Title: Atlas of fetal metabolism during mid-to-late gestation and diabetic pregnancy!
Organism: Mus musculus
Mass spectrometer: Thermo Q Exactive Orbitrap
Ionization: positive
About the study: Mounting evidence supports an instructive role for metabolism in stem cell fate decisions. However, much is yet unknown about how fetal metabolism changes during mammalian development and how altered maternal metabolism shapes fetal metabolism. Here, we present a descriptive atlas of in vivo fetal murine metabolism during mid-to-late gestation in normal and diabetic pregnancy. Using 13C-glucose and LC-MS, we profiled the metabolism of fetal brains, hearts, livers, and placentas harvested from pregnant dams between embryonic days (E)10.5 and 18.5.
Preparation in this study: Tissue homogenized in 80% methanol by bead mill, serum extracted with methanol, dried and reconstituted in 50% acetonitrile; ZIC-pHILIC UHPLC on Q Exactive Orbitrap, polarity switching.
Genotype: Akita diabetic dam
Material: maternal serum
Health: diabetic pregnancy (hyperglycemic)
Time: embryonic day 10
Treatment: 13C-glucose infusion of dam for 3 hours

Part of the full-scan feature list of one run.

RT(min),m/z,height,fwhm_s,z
5.85,320.1592,2.4e4,13,-
5.85,219.1220,2.4e4,25,-
5.91,160.0964,3.2e5,26,1
5.91,116.0541,1.9e5,25,1
5.91,116.0652,1.8e5,26,-
5.91,230.1324,6.5e4,26,-
5.91,227.1381,5.3e4,26,-
5.91,113.1076,4.5e4,22,-
5.91,309.1466,3.8e4,23,-
5.91,262.1385,3.0e4,13,-
5.91,403.1806,2.3e4,19,-
5.91,262.0680,1.7e4,13,-
5.91,262.0901,1.7e4,16,-
5.96,731.2369,1.4e5,26,1
5.96,246.0939,1.3e5,23,1
5.96,211.1046,9.8e4,19,-
5.96,160.0340,4.7e4,19,-
5.96,969.2524,4.4e4,26,-
5.96,871.9270,4.3e4,42,-
5.96,187.1435,3.5e4,19,-
5.96,248.1123,3.0e4,35,-
5.96,90.0917,2.9e4,64,-
5.96,749.2302,2.4e4,20,-
5.96,190.0493,2.3e4,47,-
5.96,434.3322,1.9e4,20,-
5.96,252.1140,1.5e4,16,-
5.96,100.1122,1.3e4,19,-
6.02,116.0831,3.1e5,29,1
6.02,116.0783,2.2e5,16,-
6.02,116.0870,2.0e5,22,-
6.02,116.0619,1.9e5,16,-
6.02,90.0552,1.9e5,16,-
6.02,117.0762,9.3e4,23,-
6.02,354.2009,6.8e4,29,-
6.02,219.1332,6.0e4,29,-
6.02,297.1435,4.4e4,16,-
6.02,359.1411,3.8e4,26,-
6.02,174.1484,2.1e4,23,-
6.02,498.2788,2.0e4,19,-
6.02,416.0263,1.9e4,26,-
6.07,229.1539,2.3e5,26,1
6.07,116.0770,1.7e5,26,-
6.07,116.0885,1.4e5,22,-
6.07,968.3599,6.9e4,39,3
6.07,133.0442,6.5e4,13,-
6.07,286.1751,6.1e4,29,-
6.07,133.0638,6.0e4,16,-
6.07,119.0489,4.9e4,26,-
6.07,190.1431,3.4e4,23,-
6.07,71.0690,2.6e4,19,-
6.07,182.0917,2.1e4,29,-
6.07,97.9915,2.0e4,47,-
6.07,150.1120,1.8e4,35,-
6.13,970.6982,2.6e5,33,1
6.13,266.1225,2.2e5,26,1
6.13,968.5838,1.3e5,36,-
6.13,288.1043,7.8e4,26,-
6.13,226.0443,7.6e4,26,-
6.13,147.0437,6.9e4,26,-
6.13,123.0439,6.3e4,26,-
6.13,134.0575,5.9e4,26,-
6.13,748.2273,5.9e4,26,-
6.13,971.5866,5.8e4,16,-
6.13,182.1458,5.2e4,26,-
6.13,171.0161,4.9e4,23,-
6.13,290.1587,4.9e4,20,-
6.13,182.0539,4.7e4,26,-
6.13,182.1092,4.6e4,20,-
6.13,162.0216,4.1e4,66,-
6.13,923.5749,3.4e4,26,-
6.13,265.1134,3.3e4,20,-
6.13,180.0684,3.2e4,20,-
6.13,363.1539,2.0e4,13,-
6.18,116.0363,2.4e5,26,-
6.18,116.1028,1.9e5,13,-
6.18,279.0999,1.8e5,19,1
6.18,254.1225,1.4e5,23,-
6.18,971.0319,1.3e5,23,-
6.18,236.1232,1.1e5,26,-
6.18,314.1335,9.9e4,23,-
6.18,204.0625,9.3e4,23,-
6.18,175.0573,8.4e4,19,-
6.18,873.4292,8.3e4,26,-
6.18,143.0811,8.2e4,29,-
6.18,133.1010,7.2e4,26,-
6.18,133.0434,6.0e4,26,-
6.18,133.0763,5.4e4,23,-
6.18,133.0189,5.0e4,16,-
6.18,968.2507,4.6e4,42,-
6.18,272.1426,3.9e4,20,-
6.18,122.0662,3.3e4,16,-
6.18,220.0364,2.6e4,16,-
6.18,209.0682,2.6e4,55,-
6.18,231.0621,2.2e4,19,-
6.23,162.1659,2.9e5,23,1
6.23,160.0780,1.6e5,16,-
6.23,393.1675,1.1e5,23,-
6.23,968.4717,9.9e4,23,3
6.23,232.1172,8.5e4,23,-
6.23,123.0402,7.7e4,108,-
